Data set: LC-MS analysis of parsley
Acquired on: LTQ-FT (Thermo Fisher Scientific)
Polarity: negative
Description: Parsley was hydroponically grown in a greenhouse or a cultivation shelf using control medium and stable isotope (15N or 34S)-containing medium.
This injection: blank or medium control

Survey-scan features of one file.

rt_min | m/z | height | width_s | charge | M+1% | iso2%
101.80 | 649.9723 | 1.1e4 | 43 | - | - | -
101.80 | 613.8646 | 8.2e3 | 41 | - | - | -
101.80 | 480.4193 | 7.8e3 | 43 | - | - | -
101.80 | 736.6334 | 7.5e3 | 53 | - | - | -
101.80 | 849.9517 | 5.5e3 | 20 | - | - | -
101.80 | 441.9873 | 4.8e3 | 65 | - | - | -
101.80 | 560.7623 | 3.5e3 | 305 | - | - | -
101.80 | 519.5908 | 3.4e3 | 298 | - | - | -
101.84 | 526.1678 | 1.2e4 | 21 | - | - | -
101.84 | 552.4758 | 6.7e3 | 36 | - | - | -
101.84 | 541.2511 | 3.2e3 | 63 | - | - | -
101.88 | 614.7457 | 9.0e3 | 304 | - | - | -
101.88 | 750.2114 | 8.6e3 | 301 | - | - | -
101.88 | 480.4121 | 7.5e3 | 33 | - | - | -
101.88 | 690.5953 | 6.3e3 | 43 | - | - | -
101.88 | 1127.6509 | 6.1e3 | 301 | - | - | -
101.88 | 299.2596 | 5.9e3 | 80 | - | - | -
101.88 | 409.2428 | 5.3e3 | 11 | - | - | -
101.88 | 381.0208 | 4.0e3 | 43 | - | - | -
101.88 | 644.9608 | 3.5e3 | 178 | - | - | -
101.93 | 409.2489 | 3.6e3 | 93 | - | - | -
101.93 | 449.3128 | 3.6e3 | 128 | - | - | -
101.93 | 518.0936 | 3.3e3 | 301 | - | - | -
101.93 | 574.3275 | 3.3e3 | 75 | - | - | -
101.98 | 483.0762 | 4.2e3 | 301 | - | - | -
101.98 | 519.2584 | 3.6e3 | 161 | - | - | -
101.98 | 744.5128 | 3.6e3 | 80 | - | - | -
102.02 | 581.5663 | 1.1e4 | 26 | - | - | -
102.02 | 445.2398 | 7.8e3 | 230 | - | - | -
102.02 | 529.3180 | 5.3e3 | 23 | - | - | -
102.02 | 625.4689 | 4.3e3 | 93 | - | - | -
102.02 | 455.3749 | 3.4e3 | 75 | - | - | -
102.06 | 480.4264 | 7.6e3 | 12 | - | - | -
102.06 | 575.3212 | 6.1e3 | 130 | - | - | -
102.06 | 441.9935 | 4.5e3 | 15 | - | - | -
102.06 | 1004.5016 | 4.1e3 | 16 | - | - | -
102.06 | 539.2718 | 3.4e3 | 118 | - | - | -
102.10 | 1381.1878 | 7.4e3 | 30 | - | - | -
102.10 | 483.7260 | 4.8e3 | 301 | - | - | -
102.10 | 479.8533 | 4.2e3 | 304 | - | - | -
102.10 | 389.2553 | 3.7e3 | 138 | - | - | -
102.15 | 407.2659 | 3.4e4 | 250 | - | - | -
102.15 | 511.4010 | 5.9e3 | 133 | - | - | -
102.15 | 513.3029 | 5.9e3 | 41 | - | - | -
102.15 | 569.4429 | 4.3e3 | 123 | - | - | -
102.15 | 671.9682 | 3.8e3 | 301 | - | - | -
102.19 | 563.5416 | 3.3e3 | 70 | - | - | -
102.23 | 517.7207 | 9.1e3 | 304 | - | - | -
102.23 | 967.4317 | 8.4e3 | 301 | - | - | -
102.23 | 1124.1260 | 7.9e3 | 298 | - | - | -
102.23 | 480.4357 | 7.9e3 | 50 | - | - | -
102.23 | 560.3253 | 7.1e3 | 301 | - | - | -
102.23 | 677.0285 | 6.9e3 | 301 | - | - | -
102.23 | 1348.9358 | 5.3e3 | 17 | - | - | -
102.23 | 839.1702 | 4.8e3 | 301 | - | - | -
102.23 | 1343.8939 | 4.1e3 | 38 | - | - | -
102.23 | 559.4535 | 4.0e3 | 298 | - | - | -
102.23 | 623.5622 | 3.7e3 | 53 | - | - | -
102.23 | 315.2546 | 3.5e3 | 145 | - | - | -
102.23 | 442.0017 | 3.5e3 | 17 | - | - | -
102.27 | 562.9568 | 9.5e3 | 301 | - | - | -
102.27 | 516.9765 | 7.6e3 | 301 | - | - | -
102.27 | 517.2613 | 6.4e3 | 283 | - | - | -
102.27 | 610.5706 | 5.5e3 | 301 | - | - | -
102.27 | 480.4944 | 4.1e3 | 298 | - | - | -
102.27 | 1004.5174 | 3.7e3 | 15 | - | - | -
102.27 | 520.7194 | 3.2e3 | 301 | - | - | -
102.31 | 613.8901 | 7.2e3 | 30 | - | - | -
102.31 | 845.0863 | 4.5e3 | 298 | - | - | -
102.31 | 583.3535 | 3.6e3 | 133 | - | - | -
102.31 | 381.0386 | 3.3e3 | 20 | - | - | -
102.31 | 480.8157 | 3.2e3 | 130 | - | - | -
102.35 | 467.3748 | 1.3e4 | 50 | 1 | 29 | -
102.35 | 689.5738 | 1.0e4 | 201 | - | - | -
102.35 | 1104.9620 | 5.9e3 | 30 | - | - | -
102.35 | 675.7563 | 5.3e3 | 301 | - | - | -
102.35 | 567.4273 | 4.4e3 | 208 | - | - | -
102.35 | 444.2458 | 4.3e3 | 41 | - | - | -
102.35 | 623.4537 | 3.5e3 | 32 | - | - | -
102.35 | 681.5531 | 3.4e3 | 98 | - | - | -
102.44 | 480.4419 | 5.7e3 | 17 | - | - | -
102.44 | 482.1048 | 4.3e3 | 304 | - | - | -
102.44 | 409.2667 | 3.9e3 | 20 | - | - | -
102.44 | 413.3278 | 3.3e3 | 120 | - | - | -
102.44 | 840.1503 | 3.3e3 | 306 | - | - | -
102.48 | 581.5937 | 4.9e3 | 17 | - | - | -
102.48 | 526.2034 | 4.7e3 | 20 | - | - | -
102.52 | 408.2690 | 6.5e3 | 25 | - | - | -
102.52 | 482.4281 | 3.5e3 | 58 | - | - | -
102.56 | 518.8411 | 5.0e3 | 301 | - | - | -
102.56 | 707.6563 | 3.8e3 | 140 | - | - | -
102.56 | 626.9695 | 3.4e3 | 25 | - | - | -
102.60 | 519.3369 | 1.7e4 | 273 | - | - | -
102.60 | 581.5713 | 1.3e4 | 25 | - | - | -
102.60 | 526.1822 | 1.3e4 | 25 | - | - | -
102.60 | 649.9885 | 1.2e4 | 35 | - | - | -
102.60 | 480.4276 | 8.8e3 | 17 | - | - | -
102.60 | 690.6099 | 8.0e3 | 57 | - | - | -
102.60 | 1120.6230 | 7.8e3 | 301 | - | - | -
102.60 | 561.1997 | 6.9e3 | 301 | - | - | -
102.60 | 1104.9534 | 6.6e3 | 20 | - | - | -
102.60 | 562.0768 | 6.5e3 | 301 | - | - | -
102.60 | 577.5211 | 5.9e3 | 50 | - | - | -
102.60 | 849.9782 | 5.7e3 | 45 | - | - | -
102.60 | 563.8394 | 5.2e3 | 298 | - | - | -
102.60 | 1004.5087 | 5.1e3 | 15 | - | - | -
102.60 | 565.5207 | 4.9e3 | 105 | - | - | -
102.60 | 789.2655 | 4.4e3 | 27 | - | - | -
102.60 | 920.8003 | 3.9e3 | 55 | - | - | -
102.60 | 381.0298 | 3.7e3 | 45 | - | - | -
102.60 | 701.5577 | 3.6e3 | 42 | - | - | -
102.60 | 651.5571 | 3.3e3 | 148 | - | - | -
102.60 | 444.2451 | 3.3e3 | 17 | - | - | -
102.64 | 701.5399 | 9.4e3 | 226 | - | - | -
102.64 | 613.8773 | 8.9e3 | 25 | - | - | -
102.64 | 962.2544 | 8.9e3 | 301 | - | - | -
102.64 | 736.6490 | 8.6e3 | 25 | - | - | -
102.64 | 748.6497 | 6.8e3 | 301 | - | - | -
102.64 | 552.4907 | 6.6e3 | 25 | - | - | -
102.64 | 1125.8856 | 5.7e3 | 261 | - | - | -
102.64 | 441.9942 | 5.1e3 | 17 | - | - | -
102.64 | 409.2549 | 4.4e3 | 20 | - | - | -
102.64 | 502.2652 | 3.8e3 | 15 | - | - | -
102.64 | 518.4672 | 3.7e3 | 296 | - | - | -
102.64 | 755.5658 | 3.4e3 | 181 | - | - | -
102.68 | 843.1049 | 1.1e4 | 301 | - | - | -
102.68 | 583.4223 | 4.5e3 | 125 | - | - | -
102.68 | 1227.7251 | 4.3e3 | 40 | - | - | -
102.68 | 381.0326 | 3.6e3 | 50 | - | - | -
102.68 | 497.3441 | 3.3e3 | 283 | - | - | -
102.73 | 537.4895 | 1.1e4 | 50 | 1 | 36 | -
102.73 | 477.3264 | 7.2e3 | 241 | - | - | -
102.73 | 955.8635 | 5.8e3 | 80 | - | - | -
102.73 | 520.3405 | 5.3e3 | 32 | - | - | -
102.81 | 454.2747 | 6.9e3 | 83 | - | - | -
102.81 | 409.2629 | 5.4e3 | 70 | - | - | -
102.81 | 565.3426 | 5.4e3 | 191 | - | - | -
102.81 | 607.5675 | 3.8e3 | 75 | - | - | -
102.81 | 444.2455 | 3.7e3 | 40 | - | - | -
102.85 | 689.5854 | 1.6e4 | 231 | - | - | -
102.85 | 581.5834 | 9.5e3 | 15 | - | - | -
102.85 | 612.6511 | 8.9e3 | 304 | - | - | -
102.85 | 747.0943 | 6.5e3 | 301 | - | - | -
102.85 | 585.3652 | 3.6e3 | 25 | - | - | -
102.85 | 1004.5247 | 3.3e3 | 17 | - | - | -
102.85 | 561.6380 | 3.2e3 | 310 | - | - | -
102.89 | 762.6003 | 1.6e4 | 213 | - | - | -
102.89 | 463.2743 | 9.9e3 | 215 | - | - | -
102.89 | 408.2691 | 6.8e3 | 52 | - | - | -
102.89 | 505.3758 | 6.1e3 | 186 | - | - | -
102.89 | 325.2388 | 4.5e3 | 20 | - | - | -
102.89 | 551.4326 | 3.2e3 | 82 | - | - | -
102.93 | 453.2715 | 3.1e4 | 243 | 1 | 19 | -
102.93 | 765.5559 | 1.1e4 | 255 | - | - | -
102.93 | 736.6450 | 5.8e3 | 12 | - | - | -
102.93 | 847.0768 | 5.2e3 | 301 | - | - | -
102.93 | 747.5457 | 4.5e3 | 150 | - | - | -
102.93 | 457.3178 | 4.0e3 | 22 | - | - | -
102.98 | 688.5814 | 9.6e4 | 228 | - | - | -
102.98 | 379.1587 | 6.1e3 | 15 | - | - | -
102.98 | 493.3904 | 4.6e3 | 25 | - | - | -
102.98 | 615.7983 | 4.5e3 | 301 | - | - | -
102.98 | 480.4553 | 4.2e3 | 32 | - | - | -
102.98 | 583.4587 | 3.8e3 | 153 | - | - | -
102.98 | 593.3556 | 3.2e3 | 102 | - | - | -
103.02 | 1000.8668 | 7.7e4 | 198 | - | - | -
103.02 | 411.3485 | 2.9e4 | 15 | 1 | 21 | -
103.02 | 581.5866 | 1.2e4 | 30 | - | - | -
103.02 | 526.1991 | 9.4e3 | 37 | - | - | -
103.02 | 663.6305 | 6.6e3 | 70 | 1 | 47 | -
103.02 | 552.5081 | 6.3e3 | 70 | - | - | -
103.02 | 694.9569 | 5.6e3 | 288 | - | - | -
103.02 | 525.4169 | 5.4e3 | 110 | 1 | 54 | -
103.02 | 597.3139 | 5.0e3 | 271 | - | - | -
103.02 | 1004.5396 | 4.9e3 | 80 | - | - | -
103.02 | 481.3904 | 3.8e3 | 85 | - | - | -
103.02 | 433.3304 | 3.8e3 | 12 | - | - | -
103.02 | 789.2902 | 3.5e3 | 75 | - | - | -
103.06 | 742.5063 | 5.1e4 | 17 | 1 | 61 | 9
103.06 | 429.2138 | 3.0e4 | 231 | 1 | 20 | -
103.06 | 804.5062 | 2.4e4 | 10 | 1 | 56 | -
103.06 | 1088.7965 | 2.1e4 | 10 | 1 | 92 | 30
103.06 | 794.4769 | 8.7e3 | 10 | - | - | -
103.06 | 959.6864 | 8.2e3 | 301 | - | - | -
103.06 | 736.6676 | 7.3e3 | 35 | - | - | -
103.06 | 480.4381 | 6.7e3 | 30 | - | - | -
103.06 | 690.6260 | 6.6e3 | 80 | - | - | -
103.06 | 1122.3718 | 6.4e3 | 298 | - | - | -
103.06 | 442.0032 | 4.7e3 | 30 | - | - | -
103.06 | 758.5016 | 4.3e3 | 55 | - | - | -
103.06 | 736.6807 | 3.7e3 | 32 | - | - | -
103.06 | 539.2717 | 3.5e3 | 70 | - | - | -
103.10 | 650.0050 | 9.9e3 | 37 | - | - | -
103.10 | 455.3173 | 9.1e3 | 10 | - | - | -
103.10 | 613.8923 | 7.2e3 | 25 | - | - | -
103.10 | 1381.2038 | 7.0e3 | 32 | - | - | -
103.10 | 1104.9785 | 6.7e3 | 32 | - | - | -
103.10 | 1000.8308 | 3.3e3 | 130 | - | - | -
103.14 | 480.4423 | 7.7e3 | 85 | - | - | -
103.14 | 442.0094 | 4.5e3 | 32 | - | - | -
103.14 | 642.5772 | 3.7e3 | 105 | - | - | -
103.14 | 681.5368 | 3.4e3 | 100 | - | - | -
103.14 | 1094.9316 | 3.4e3 | 140 | - | - | -
103.18 | 650.0218 | 7.7e3 | 22 | - | - | -
103.22 | 1348.9357 | 4.1e3 | 47 | - | - | -
103.22 | 285.2439 | 3.5e3 | 10 | - | - | -
103.22 | 639.4847 | 3.5e3 | 138 | - | - | -
103.27 | 351.2546 | 7.4e3 | 10 | - | - | -
103.27 | 519.2157 | 7.3e3 | 238 | - | - | -
103.27 | 520.3417 | 4.3e3 | 43 | - | - | -
103.27 | 759.5272 | 4.0e3 | 17 | - | - | -
103.27 | 562.5165 | 3.3e3 | 296 | - | - | -
103.31 | 715.6096 | 5.7e3 | 203 | - | - | -
103.31 | 993.8372 | 5.6e3 | 40 | 1 | 42 | -
103.35 | 753.5649 | 1.1e4 | 173 | - | - | -
103.35 | 581.6095 | 1.1e4 | 22 | - | - | -
103.35 | 526.2189 | 9.7e3 | 27 | - | - | -
103.35 | 494.9700 | 7.0e3 | 60 | - | - | -
103.35 | 480.4610 | 7.0e3 | 27 | - | - | -
103.35 | 736.6942 | 6.7e3 | 27 | - | - | -
103.35 | 581.5159 | 4.7e3 | 67 | - | - | -
103.39 | 430.9740 | 2.3e4 | 75 | 1 | 10 | -
103.39 | 690.6128 | 7.3e3 | 17 | - | - | -
103.39 | 1104.9630 | 6.0e3 | 30 | - | - | -
103.39 | 537.3229 | 3.3e3 | 10 | - | - | -
103.43 | 581.5688 | 1.2e4 | 15 | - | - | -
103.43 | 526.1821 | 1.1e4 | 15 | - | - | -
103.43 | 649.9914 | 1.0e4 | 30 | - | - | -
103.43 | 480.4296 | 7.7e3 | 17 | - | - | -
103.43 | 613.8764 | 7.6e3 | 20 | - | - | -
103.43 | 736.6532 | 7.0e3 | 20 | - | - | -
103.43 | 552.4905 | 5.9e3 | 20 | - | - | -
103.43 | 441.9963 | 5.0e3 | 22 | - | - | -
103.43 | 409.2557 | 4.6e3 | 20 | - | - | -
103.43 | 502.2666 | 3.7e3 | 17 | - | - | -
103.43 | 369.3016 | 3.5e3 | 20 | - | - | -
103.43 | 621.5469 | 3.2e3 | 175 | - | - | -
103.47 | 455.3748 | 1.0e4 | 37 | - | - | -
103.52 | 757.5230 | 3.4e3 | 57 | - | - | -
103.56 | 715.5921 | 3.6e4 | 223 | - | - | -
103.56 | 581.5943 | 8.2e3 | 35 | - | - | -
103.56 | 581.4431 | 4.7e3 | 153 | - | - | -
103.56 | 509.4218 | 3.8e3 | 43 | - | - | -
103.56 | 609.4745 | 3.6e3 | 78 | - | - | -
103.56 | 444.2457 | 3.5e3 | 22 | - | - | -
103.60 | 408.2693 | 6.9e3 | 50 | - | - | -
103.60 | 454.2748 | 5.8e3 | 48 | - | - | -
103.60 | 850.0035 | 5.5e3 | 40 | - | - | -
103.60 | 481.3332 | 4.6e3 | 10 | - | - | -
103.60 | 469.3905 | 4.4e3 | 63 | - | - | -
103.60 | 1227.7543 | 3.8e3 | 25 | - | - | -
103.60 | 941.8403 | 3.6e3 | 42 | - | - | -
103.64 | 744.9538 | 1.5e4 | 118 | - | - | -
103.64 | 613.8969 | 6.6e3 | 52 | - | - | -
103.64 | 766.5589 | 6.4e3 | 193 | - | - | -
103.64 | 580.9647 | 6.1e3 | 304 | - | - | -
103.64 | 716.6134 | 3.2e3 | 117 | - | - | -
103.68 | 526.1855 | 6.6e3 | 20 | - | - | -
103.68 | 530.9679 | 5.8e3 | 57 | - | - | -
103.68 | 520.2174 | 3.6e3 | 106 | - | - | -
103.72 | 999.8637 | 1.1e5 | 198 | - | - | -
103.72 | 437.3642 | 4.5e3 | 98 | - | - | -
103.77 | 581.5780 | 1.1e4 | 23 | - | - | -
103.77 | 641.5739 | 1.1e4 | 226 | - | - | -
103.77 | 526.1909 | 1.0e4 | 25 | - | - | -
103.77 | 613.8864 | 7.1e3 | 23 | - | - | -
103.77 | 552.5001 | 5.9e3 | 28 | - | - | -
103.77 | 849.9818 | 4.9e3 | 30 | - | - | -
103.77 | 635.5628 | 4.8e3 | 130 | 1 | 37 | -
103.77 | 409.2638 | 4.6e3 | 48 | - | - | -
103.77 | 789.2760 | 3.8e3 | 33 | - | - | -
103.77 | 381.0374 | 3.3e3 | 28 | - | - | -
103.81 | 680.9578 | 1.6e4 | 140 | 1 | 21 | -
103.81 | 650.0022 | 9.3e3 | 35 | - | - | -
103.85 | 1002.8664 | 8.7e3 | 155 | - | - | -
103.85 | 755.5274 | 7.7e3 | 193 | - | - | -
103.85 | 920.8294 | 3.2e3 | 35 | - | - | -
103.85 | 627.4850 | 3.2e3 | 88 | - | - | -
103.89 | 555.3851 | 9.8e3 | 28 | 1 | 43 | -
103.89 | 439.3798 | 9.5e3 | 28 | - | - | -
103.89 | 846.0804 | 5.1e3 | 298 | - | - | -
103.93 | 991.8327 | 1.2e4 | 163 | - | - | -
103.93 | 495.4063 | 5.8e3 | 40 | - | - | -
104.02 | 955.8650 | 9.8e3 | 155 | - | - | -
104.02 | 480.4478 | 6.6e3 | 48 | - | - | -
104.02 | 430.2135 | 4.7e3 | 25 | - | - | -
104.02 | 442.0128 | 4.4e3 | 38 | - | - | -
104.02 | 409.2713 | 4.0e3 | 43 | - | - | -
104.02 | 565.4483 | 3.4e3 | 128 | - | - | -
104.02 | 502.2831 | 3.4e3 | 75 | - | - | -
104.06 | 751.7793 | 3.7e3 | 298 | - | - | -
104.10 | 502.2591 | 3.4e3 | 45 | - | - | -
104.14 | 649.9882 | 1.0e4 | 43 | - | - | -
104.14 | 581.5693 | 9.5e3 | 40 | - | - | -
104.14 | 1381.1759 | 6.9e3 | 20 | - | - | -
104.14 | 736.6496 | 6.6e3 | 40 | - | - | -
104.14 | 1104.9539 | 5.9e3 | 15 | - | - | -
104.14 | 642.5774 | 4.9e3 | 63 | - | - | -
104.14 | 1004.5082 | 4.3e3 | 25 | - | - | -
104.14 | 1227.7181 | 3.6e3 | 25 | - | - | -
104.18 | 483.4062 | 5.0e3 | 25 | - | - | -
104.18 | 702.5432 | 4.9e3 | 145 | - | - | -
104.23 | 581.5602 | 1.1e4 | 25 | - | - | -
104.23 | 526.1759 | 1.0e4 | 33 | - | - | -
104.23 | 613.8707 | 7.0e3 | 23 | - | - | -
104.23 | 480.4237 | 6.9e3 | 15 | - | - | -
104.23 | 690.6003 | 6.6e3 | 38 | - | - | -
104.23 | 552.4835 | 5.9e3 | 43 | - | - | -
104.23 | 441.9885 | 5.4e3 | 33 | - | - | -
104.23 | 849.9657 | 5.1e3 | 23 | - | - | -
104.23 | 405.2646 | 4.7e3 | 28 | - | - | -
104.23 | 351.2216 | 4.6e3 | 70 | - | - | -
104.23 | 380.3174 | 4.5e3 | 18 | - | - | -
104.23 | 409.2497 | 3.5e3 | 35 | - | - | -
104.27 | 944.9412 | 9.0e3 | 188 | 1 | 24 | -
104.27 | 754.5686 | 6.5e3 | 173 | - | - | -
104.27 | 1354.0160 | 4.1e3 | 128 | - | - | -
104.31 | 752.5719 | 1.4e4 | 155 | - | - | -
104.31 | 381.3379 | 1.0e4 | 23 | - | - | -
104.31 | 425.3642 | 1.0e4 | 23 | - | - | -
104.31 | 581.5420 | 9.0e3 | 10 | - | - | -
104.31 | 526.1575 | 8.6e3 | 10 | - | - | -
104.31 | 649.9559 | 8.4e3 | 8 | - | - | -
104.31 | 1348.9364 | 4.5e3 | 25 | - | - | -
104.35 | 705.5719 | 7.4e3 | 123 | 1 | 29 | -
104.35 | 526.1678 | 7.3e3 | 15 | - | - | -
104.35 | 480.4128 | 6.2e3 | 33 | - | - | -
104.35 | 1067.8524 | 5.4e3 | 140 | 1 | 82 | 28
104.35 | 530.9679 | 5.0e3 | 61 | - | - | -
104.35 | 782.5459 | 3.7e3 | 138 | - | - | -
104.39 | 539.4324 | 3.9e3 | 58 | - | - | -
104.44 | 613.8587 | 7.7e3 | 43 | - | - | -
104.44 | 673.2262 | 5.2e3 | 301 | - | - | -
104.44 | 681.5535 | 3.7e3 | 113 | - | - | -
104.48 | 989.8355 | 3.0e4 | 175 | - | - | -
104.48 | 463.2744 | 8.0e3 | 78 | - | - | -
104.48 | 717.5991 | 4.1e3 | 45 | - | - | -
104.48 | 667.5161 | 3.3e3 | 50 | - | - | -
104.52 | 954.8614 | 2.5e4 | 163 | - | - | -
104.52 | 676.9665 | 3.6e3 | 33 | - | - | -
104.56 | 751.5689 | 2.7e4 | 198 | - | - | -
104.56 | 581.5279 | 8.5e3 | 15 | - | - | -
104.56 | 526.1451 | 7.4e3 | 23 | - | - | -
104.56 | 649.9425 | 6.9e3 | 15 | - | - | -
104.56 | 480.3951 | 5.7e3 | 20 | - | - | -
104.56 | 690.5620 | 4.6e3 | 13 | - | - | -
104.60 | 761.5975 | 2.8e4 | 223 | - | - | -
104.60 | 1044.9344 | 9.0e3 | 291 | - | - | -
104.65 | 678.5533 | 5.0e4 | 198 | - | - | -
104.65 | 679.5468 | 4.4e4 | 198 | - | - | -
104.65 | 1016.8540 | 9.8e3 | 147 | - | - | -
104.65 | 581.5376 | 8.2e3 | 28 | - | - | -
104.65 | 649.9548 | 7.6e3 | 20 | - | - | -
104.65 | 613.8469 | 5.4e3 | 20 | - | - | -
104.69 | 687.5779 | 2.4e5 | 253 | - | - | -
104.69 | 736.6231 | 5.9e3 | 20 | - | - | -
104.69 | 1104.9148 | 5.4e3 | 28 | - | - | -
104.69 | 409.2426 | 3.4e3 | 38 | - | - | -
104.73 | 526.1634 | 8.8e3 | 25 | - | - | -
104.73 | 880.9452 | 6.1e3 | 96 | - | - | -
104.73 | 849.9477 | 4.9e3 | 38 | - | - | -
104.73 | 480.4061 | 4.8e3 | 20 | - | - | -
104.73 | 481.4270 | 3.3e3 | 63 | - | - | -
104.77 | 716.5951 | 1.6e4 | 218 | - | - | -
104.77 | 680.5501 | 1.5e4 | 191 | - | - | -
104.77 | 992.8356 | 8.4e3 | 148 | - | - | -
104.77 | 778.5874 | 7.9e3 | 145 | 1 | 50 | -
104.77 | 579.5365 | 4.3e3 | 66 | - | - | -
104.81 | 581.5613 | 1.1e4 | 20 | - | - | -
104.81 | 526.1761 | 1.0e4 | 20 | - | - | -
104.81 | 1017.8566 | 7.4e3 | 116 | 1 | 39 | -
104.81 | 552.4841 | 5.2e3 | 20 | - | - | -
104.81 | 526.1883 | 3.4e3 | 20 | - | - | -
104.86 | 990.8383 | 2.2e4 | 168 | - | - | -
104.86 | 649.9814 | 9.3e3 | 20 | - | - | -
104.86 | 613.8722 | 8.0e3 | 20 | - | - | -
104.86 | 495.3467 | 7.3e3 | 218 | - | - | -
104.86 | 690.6040 | 6.0e3 | 20 | - | - | -
104.86 | 441.9898 | 4.8e3 | 15 | - | - | -
104.86 | 567.4636 | 4.1e3 | 68 | 1 | 45 | -
104.86 | 480.9709 | 4.0e3 | 253 | - | - | -
104.86 | 1004.5017 | 3.8e3 | 18 | - | - | -
104.86 | 999.8279 | 3.6e3 | 180 | - | - | -
104.86 | 502.2605 | 3.5e3 | 20 | - | - | -
104.86 | 454.2750 | 3.4e3 | 18 | - | - | -
104.90 | 953.8585 | 3.2e4 | 203 | - | - | -
104.90 | 1001.8696 | 2.5e4 | 191 | - | - | -
104.90 | 704.5688 | 2.0e4 | 158 | - | - | -
104.90 | 1104.9530 | 4.9e3 | 20 | - | - | -
104.90 | 552.4928 | 4.8e3 | 20 | - | - | -
104.90 | 600.3433 | 4.7e3 | 93 | - | - | -
104.90 | 1348.9362 | 3.9e3 | 23 | - | - | -
104.90 | 409.2539 | 3.5e3 | 10 | - | - | -
104.94 | 526.1691 | 1.1e4 | 18 | - | - | -
104.94 | 480.4186 | 8.1e3 | 26 | - | - | -
104.94 | 736.6352 | 8.0e3 | 20 | - | - | -
104.94 | 690.5904 | 6.1e3 | 23 | - | - | -
104.94 | 552.4772 | 5.9e3 | 26 | - | - | -
104.94 | 441.9824 | 5.1e3 | 48 | - | - | -
104.94 | 509.4219 | 4.6e3 | 50 | - | - | -
